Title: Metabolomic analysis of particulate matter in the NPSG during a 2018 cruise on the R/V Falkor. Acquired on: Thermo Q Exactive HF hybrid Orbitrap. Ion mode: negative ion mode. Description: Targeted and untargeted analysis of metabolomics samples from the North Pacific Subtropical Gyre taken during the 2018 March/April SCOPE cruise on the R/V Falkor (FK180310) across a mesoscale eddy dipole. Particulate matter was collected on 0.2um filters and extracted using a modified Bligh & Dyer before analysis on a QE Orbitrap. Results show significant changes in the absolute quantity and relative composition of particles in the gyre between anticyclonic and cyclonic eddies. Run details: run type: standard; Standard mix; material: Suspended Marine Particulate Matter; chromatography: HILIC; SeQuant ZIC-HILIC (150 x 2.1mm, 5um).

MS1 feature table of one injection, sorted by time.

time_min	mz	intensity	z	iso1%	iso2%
0.08	74.024	5.5e5	-	-	-
0.08	117.020	5.1e5	-	-	-
0.08	75.008	5.0e5	-	-	-
0.08	96.959	4.3e5	-	-	-
0.08	94.029	4.0e5	-	-	-
0.08	154.061	3.9e5	-	-	-
0.08	110.024	3.8e5	-	-	-
0.08	100.039	3.8e5	-	-	-
0.08	164.082	3.5e5	-	-	-
0.08	72.008	3.0e5	-	-	-
0.08	165.041	2.9e5	-	-	-
0.08	115.920	2.8e5	-	-	-
0.08	96.969	2.8e5	-	-	-
0.08	100.003	2.8e5	-	-	-
0.08	112.039	2.8e5	-	-	-
0.08	96.911	2.7e5	-	-	-
0.08	183.067	2.7e5	-	-	-
0.08	94.913	2.5e5	-	-	-
0.08	169.051	2.4e5	-	-	-
0.08	155.035	2.3e5	-	-	-
0.08	124.014	1.7e5	-	-	-
0.08	112.998	8.1e4	-	-	-
0.10	73.016	3.3e5	-	-	-
0.12	139.937	3.6e5	-	-	-
0.14	138.909	5.4e5	-	-	-
0.14	80.011	4.0e5	-	-	-
0.14	178.902	3.7e5	-	-	-
0.14	227.201	1.1e5	-	-	-
0.16	82.040	5.1e5	-	-	-
0.16	195.905	4.6e5	-	-	-
0.16	118.926	4.5e5	-	-	-
0.16	156.920	8.6e4	-	-	-
0.17	123.055	5.4e5	-	-	-
0.17	60.869	4.9e5	-	-	-
0.17	163.062	4.8e5	-	-	-
0.17	136.051	4.7e5	-	-	-
0.17	124.051	4.1e5	-	-	-
0.17	107.024	3.7e5	-	-	-
0.17	189.077	3.2e5	-	-	-
0.17	90.009	3.1e5	-	-	-
0.17	116.024	2.5e5	-	-	-
0.17	61.027	2.1e5	-	-	-
0.17	149.046	2.1e5	-	-	-
0.17	96.959	2.1e5	-	-	-
0.17	119.024	2.0e5	-	-	-
0.17	192.911	2.0e5	-	-	-
0.17	89.013	1.7e5	-	-	-
0.17	137.035	1.4e5	-	-	-
0.17	312.902	1.0e5	-	-	-
0.17	164.046	9.9e4	-	-	-
0.17	157.086	8.5e4	-	-	-
0.19	122.035	4.4e5	-	-	-
0.19	173.082	3.3e5	-	-	-
0.19	93.008	2.6e5	-	-	-
0.19	125.034	1.3e5	-	-	-
0.19	136.076	9.1e4	-	-	-
0.19	155.070	8.7e4	-	-	-
0.20	89.060	1.5e5	-	-	-
0.22	80.964	3.4e5	-	-	-
0.22	215.074	1.5e5	-	-	-
0.22	245.103	1.4e5	-	-	-
0.22	227.093	8.3e4	-	-	-
0.23	149.994	1.7e5	-	-	-
0.23	335.171	1.2e5	-	-	-
0.23	214.080	9.9e4	-	-	-
0.25	227.401	1.9e5	-	-	-
0.27	93.033	4.3e5	-	-	-
0.27	61.004	1.5e5	-	-	-
0.27	60.979	1.5e5	-	-	-
0.27	61.007	1.4e5	-	-	-
0.27	272.883	1.0e5	-	-	-
0.28	97.040	1.7e5	-	-	-
0.30	134.035	5.4e5	-	-	-
0.30	150.066	4.9e5	-	-	-
0.30	81.045	4.9e5	-	-	-
0.30	110.035	2.7e5	-	-	-
0.30	98.024	2.5e5	-	-	-
0.30	111.019	2.3e5	-	-	-
0.30	69.008	2.3e5	-	-	-
0.30	121.040	2.2e5	-	-	-
0.30	67.029	1.6e5	-	-	-
0.30	135.067	1.6e5	-	-	-
0.30	61.009	1.5e5	-	-	-
0.30	235.119	1.4e5	-	-	-
0.30	239.140	1.4e5	-	-	-
0.30	101.034	9.0e4	-	-	-
0.32	162.078	1.1e5	-	-	-
0.32	89.023	9.5e4	-	-	-
0.33	121.028	1.4e5	-	-	-
0.33	133.040	1.3e5	-	-	-
0.33	228.932	1.2e5	-	-	-
0.33	119.024	9.5e4	-	-	-
0.35	118.932	1.1e5	-	-	-
0.36	307.140	9.0e4	-	-	-
0.38	134.071	2.1e5	-	-	-
0.38	146.035	1.3e5	-	-	-
0.38	229.108	7.9e4	-	-	-
0.40	61.027	3.0e5	-	-	-
0.40	227.394	1.9e5	-	-	-
0.41	60.957	1.9e5	-	-	-
0.41	257.103	9.5e4	-	-	-
0.43	213.089	1.7e5	-	-	-
0.43	335.172	1.4e5	-	-	-
0.43	216.089	1.3e5	-	-	-
0.43	227.129	1.1e5	-	-	-
0.44	143.070	1.7e5	-	-	-
0.44	185.154	1.0e5	-	-	-
0.44	301.166	9.8e4	-	-	-
0.46	61.009	1.4e5	-	-	-
0.46	219.123	1.1e5	-	-	-
0.47	305.125	1.2e5	-	-	-
0.49	128.034	1.3e5	-	-	-
0.49	273.098	1.0e5	-	-	-
0.49	136.076	9.4e4	-	-	-
0.50	147.067	4.3e5	-	-	-
0.50	97.040	2.7e5	-	-	-
0.50	90.009	2.3e5	-	-	-
0.50	93.008	2.2e5	-	-	-
0.50	191.093	1.4e5	-	-	-
0.52	138.019	1.0e5	-	-	-
0.54	227.391	1.8e5	-	-	-
0.54	201.113	1.2e5	-	-	-
0.57	68.013	5.5e5	-	-	-
0.57	111.055	4.8e5	-	-	-
0.57	122.035	3.9e5	-	-	-
0.57	95.024	3.5e5	-	-	-
0.57	96.056	2.3e5	-	-	-
0.57	165.077	1.8e5	-	-	-
0.57	61.009	1.6e5	-	-	-
0.57	155.070	1.2e5	-	-	-
0.58	120.056	4.7e5	-	-	-
0.58	133.051	4.0e5	-	-	-
0.58	60.957	3.1e5	-	-	-
0.58	60.947	3.0e5	-	-	-
0.58	60.979	1.6e5	-	-	-
0.60	96.008	1.8e5	-	-	-
0.60	115.039	1.2e5	-	-	-
0.60	227.128	1.0e5	-	-	-
0.60	311.169	9.7e4	-	-	-
0.63	273.098	1.4e5	-	-	-
0.63	121.028	1.3e5	-	-	-
0.65	172.976	9.5e4	-	-	-
0.68	113.060	1.3e5	-	-	-
0.69	238.949	1.2e5	-	-	-
0.71	163.062	3.3e5	-	-	-
0.71	219.124	8.9e4	-	-	-
0.71	199.097	7.1e4	-	-	-
0.72	171.067	5.3e5	-	-	-
0.72	157.051	5.0e5	-	-	-
0.72	148.051	4.8e5	-	-	-
0.72	133.051	4.0e5	-	-	-
0.72	159.067	3.9e5	-	-	-
0.72	147.067	3.5e5	-	-	-
0.72	144.056	2.6e5	-	-	-
0.72	146.071	2.4e5	-	-	-
0.72	90.008	2.2e5	-	-	-
0.72	227.384	1.8e5	-	-	-
0.72	187.062	1.5e5	-	-	-
0.72	136.076	1.3e5	-	-	-
0.74	303.145	9.2e4	-	-	-
0.74	213.073	8.7e4	-	-	-
0.75	61.036	1.9e5	-	-	-
0.75	101.023	1.3e5	-	-	-
0.77	187.097	1.5e5	-	-	-
0.77	201.113	1.2e5	-	-	-
0.77	113.060	8.0e4	-	-	-
0.78	307.140	1.1e5	-	-	-
0.78	196.903	8.2e4	-	-	-
0.78	110.043	7.4e4	-	-	-
0.80	157.015	1.5e5	-	-	-
0.82	229.108	1.1e5	-	-	-
0.83	111.019	1.8e5	-	-	-
0.85	299.150	9.1e4	-	-	-
0.86	157.051	3.6e5	-	-	-
0.86	137.035	1.5e5	-	-	-
0.86	335.171	1.3e5	-	-	-
0.88	60.870	5.0e5	-	-	-
0.88	158.007	9.9e4	-	-	-
0.88	134.981	9.9e4	-	-	-
0.89	61.003	2.5e5	-	-	-
0.89	241.108	1.4e5	-	-	-
0.89	102.055	1.1e5	-	-	-
0.91	65.997	5.4e5	-	-	-
0.91	107.024	2.8e5	-	-	-
0.91	125.035	2.6e5	-	-	-
0.91	317.161	2.0e5	-	-	-
0.91	93.008	1.4e5	-	-	-
0.91	61.009	1.3e5	-	-	-
0.91	227.201	1.3e5	-	-	-
0.91	97.040	1.2e5	-	-	-
0.95	213.073	1.1e5	-	-	-
0.97	61.017	3.3e5	-	-	-
0.97	201.113	1.5e5	-	-	-
0.97	135.067	1.3e5	-	-	-
0.97	108.038	1.3e5	-	-	-
0.97	146.035	1.2e5	-	-	-
0.97	136.076	1.0e5	-	-	-
0.97	227.128	1.0e5	-	-	-
1.00	130.040	5.0e5	-	-	-
1.00	157.051	4.7e5	-	-	-
1.00	131.035	4.6e5	-	-	-
1.00	163.062	3.7e5	-	-	-
1.00	186.078	3.6e5	-	-	-
1.00	61.027	3.1e5	-	-	-
1.00	147.067	2.7e5	-	-	-
1.00	198.078	2.5e5	-	-	-
1.00	60.968	2.1e5	-	-	-
1.00	202.073	1.8e5	-	-	-
1.00	213.089	1.7e5	-	-	-
1.00	121.040	1.7e5	-	-	-
1.00	60.974	1.6e5	-	-	-
1.00	560.876	1.5e5	-	-	-
1.00	183.066	1.0e5	-	-	-
1.00	225.089	9.6e4	-	-	-
1.00	204.089	9.0e4	-	-	-
1.02	117.091	1.6e5	-	-	-
1.02	97.040	1.6e5	-	-	-
1.02	135.055	1.2e5	-	-	-
1.02	246.930	1.2e5	-	-	-
1.02	133.040	1.1e5	-	-	-
1.03	271.119	1.5e5	-	-	-
1.03	94.913	9.5e4	-	-	-
1.05	84.008	1.5e5	-	-	-
1.05	119.060	1.3e5	-	-	-
1.05	155.070	1.2e5	-	-	-
1.05	191.093	9.4e4	-	-	-
1.06	219.123	1.3e5	-	-	-
1.09	61.017	2.9e5	-	-	-
1.09	227.376	1.9e5	-	-	-
1.09	315.145	1.3e5	-	-	-
1.11	61.027	2.8e5	-	-	-
1.11	146.024	1.1e5	-	-	-
1.11	118.926	1.1e5	-	-	-
1.12	60.870	5.2e5	-	-	-
1.14	273.098	1.3e5	-	-	-
1.14	183.067	9.3e4	-	-	-
1.15	118.040	4.1e5	-	-	-
1.15	149.046	1.9e5	-	-	-
1.15	60.957	1.9e5	-	-	-
1.15	172.976	1.7e5	-	-	-
1.15	60.978	1.4e5	-	-	-
1.15	134.071	1.4e5	-	-	-
1.15	161.046	1.3e5	-	-	-
1.15	90.009	1.2e5	-	-	-
1.15	200.094	1.1e5	-	-	-
1.15	216.089	1.1e5	-	-	-
1.17	129.091	1.7e5	-	-	-
1.17	154.946	1.2e5	-	-	-
1.17	214.080	1.0e5	-	-	-
1.17	227.092	7.5e4	-	-	-
1.19	68.013	5.5e5	-	-	-
1.19	82.029	4.7e5	-	-	-
1.19	111.055	3.4e5	-	-	-
1.19	122.035	3.1e5	-	-	-
1.19	66.009	3.0e5	-	-	-
1.19	96.055	2.2e5	-	-	-
1.19	93.008	1.9e5	-	-	-
1.19	121.040	1.6e5	-	-	-
1.19	61.004	1.5e5	-	-	-
1.19	117.055	1.0e5	-	-	-
1.19	204.089	7.9e4	-	-	-
1.20	257.140	9.5e4	-	-	-
1.22	99.044	1.8e5	-	-	-
1.22	113.060	1.5e5	-	-	-
1.22	94.913	1.1e5	-	-	-
1.23	213.073	1.1e5	-	-	-
1.23	133.984	1.1e5	-	-	-
1.23	121.028	9.6e4	-	-	-
1.25	373.187	8.0e4	-	-	-
1.28	227.372	2.0e5	-	-	-
1.28	229.144	9.7e4	-	-	-
1.31	241.108	1.4e5	-	-	-
1.31	219.124	1.2e5	-	-	-
1.31	405.213	9.1e4	-	-	-
1.32	135.055	1.0e5	-	-	-
1.32	108.019	9.5e4	-	-	-
1.34	129.018	2.4e5	-	-	-
1.34	61.036	2.3e5	-	-	-
1.34	60.974	1.8e5	-	-	-
1.34	125.035	1.7e5	-	-	-
1.37	74.024	1.4e5	-	-	-
1.37	113.060	1.2e5	-	-	-
1.39	333.156	2.1e5	-	-	-
1.39	198.078	2.0e5	-	-	-
1.39	111.019	1.5e5	-	-	-
1.39	97.039	1.4e5	-	-	-
1.40	65.013	4.4e5	-	-	-
1.40	93.008	1.1e5	-	-	-
1.40	146.024	7.1e4	-	-	-
1.42	131.035	4.7e5	-	-	-
1.42	121.051	4.0e5	-	-	-
1.42	186.078	3.0e5	-	-	-
1.42	172.062	2.1e5	-	-	-
1.42	213.089	1.7e5	-	-	-
1.42	149.046	1.5e5	-	-	-
1.42	133.040	1.3e5	-	-	-
1.42	155.070	1.2e5	-	-	-
1.43	60.967	5.0e5	-	-	-
1.45	213.149	2.5e5	-	-	-
1.45	61.004	1.5e5	-	-	-
1.45	185.154	1.4e5	-	-	-
1.46	375.202	1.0e5	-	-	-
1.48	60.870	4.5e5	-	-	-
1.48	61.027	2.7e5	-	-	-
1.48	157.015	1.4e5	-	-	-
1.48	278.132	6.8e4	-	-	-
1.51	307.140	1.2e5	-	-	-
1.51	135.067	1.2e5	-	-	-
1.51	96.008	1.1e5	-	-	-
1.52	201.113	1.3e5	-	-	-
1.54	227.128	1.3e5	-	-	-
1.54	165.077	9.3e4	-	-	-
1.56	447.135	2.2e5	-	-	-
1.56	60.974	1.5e5	-	-	-
1.56	61.010	1.5e5	-	-	-
1.56	545.235	1.4e5	-	-	-
1.56	137.035	1.3e5	-	-	-
1.56	229.108	1.2e5	-	-	-
1.56	119.060	1.1e5	-	-	-
1.56	215.074	9.7e4	-	-	-
1.56	217.072	6.6e4	-	-	-
1.57	144.964	3.7e5	-	-	-
1.57	61.009	1.8e5	-	-	-
1.57	214.080	9.1e4	-	-	-
1.59	200.093	6.3e4	-	-	-
1.60	416.177	2.1e5	-	-	-
1.60	113.060	1.2e5	-	-	-
1.62	61.027	2.9e5	-	-	-
1.62	235.119	1.8e5	-	-	-
1.62	171.138	1.6e5	-	-	-
1.62	136.076	1.3e5	-	-	-
1.62	273.098	1.1e5	-	-	-
1.63	293.176	2.2e5	-	-	-
1.63	227.368	1.9e5	-	-	-
1.65	157.086	9.8e4	-	-	-
1.66	75.008	1.7e5	-	-	-
1.68	117.091	1.0e5	-	-	-
1.68	257.103	9.8e4	-	-	-
1.71	188.071	1.5e5	-	-	-
1.71	128.034	1.2e5	-	-	-
1.72	155.070	1.3e5	-	-	-
1.72	97.040	9.7e4	-	-	-
1.74	219.123	1.2e5	-	-	-
1.75	261.134	3.1e5	-	-	-
1.75	108.055	1.6e5	-	-	-
1.75	134.071	1.4e5	-	-	-
1.75	123.044	8.5e4	-	-	-
1.75	175.097	7.9e4	-	-	-
1.77	91.018	3.9e5	-	-	-
1.77	153.018	1.6e5	-	-	-
1.77	373.187	1.0e5	-	-	-
1.78	399.085	2.4e5	-	-	-
1.80	60.869	5.1e5	-	-	-
1.80	317.093	1.8e5	-	-	-
1.80	229.144	1.0e5	-	-	-
1.81	271.119	1.6e5	-	-	-
1.81	168.004	8.3e4	-	-	-
1.83	287.083	1.9e5	-	-	-
1.83	190.974	1.4e5	-	-	-
1.83	136.076	1.0e5	-	-	-
1.85	257.103	1.1e5	-	-	-
1.86	243.087	1.2e5	-	-	-
1.86	105.935	8.7e4	-	-	-
1.88	154.946	2.2e5	-	-	-
1.88	127.039	1.8e5	-	-	-
1.88	61.009	1.6e5	-	-	-
1.88	84.008	1.5e5	-	-	-
1.88	227.129	9.8e4	-	-	-
1.89	217.108	3.0e5	-	-	-
1.89	154.086	8.2e4	-	-	-
1.92	391.198	1.1e5	-	-	-
1.92	99.925	9.4e4	-	-	-
1.94	143.107	5.1e5	-	-	-
1.94	103.039	3.2e5	-	-	-
1.94	227.361	1.8e5	-	-	-
1.94	90.009	1.5e5	-	-	-
1.94	160.051	1.5e5	-	-	-
1.94	137.939	1.3e5	-	-	-
1.94	116.024	1.1e5	-	-	-
1.94	89.013	1.0e5	-	-	-
1.94	263.114	9.7e4	-	-	-
1.95	133.984	1.1e5	-	-	-
1.95	375.203	1.0e5	-	-	-
1.97	133.051	3.0e5	-	-	-
1.97	138.066	2.6e5	-	-	-
1.97	146.071	2.2e5	-	-	-
1.97	83.013	1.3e5	-	-	-
1.97	128.034	9.2e4	-	-	-
1.97	200.094	9.2e4	-	-	-
1.98	61.002	3.5e5	-	-	-
1.98	96.055	1.8e5	-	-	-
1.98	174.055	1.6e5	-	-	-
1.98	229.108	1.3e5	-	-	-
1.98	202.073	1.2e5	-	-	-
2.00	116.933	4.0e5	-	-	-
2.00	129.091	3.4e5	-	-	-
2.00	233.103	3.1e5	-	-	-
2.00	347.171	2.0e5	-	-	-
2.03	60.967	5.4e5	-	-	-
2.03	65.013	5.2e5	-	-	-
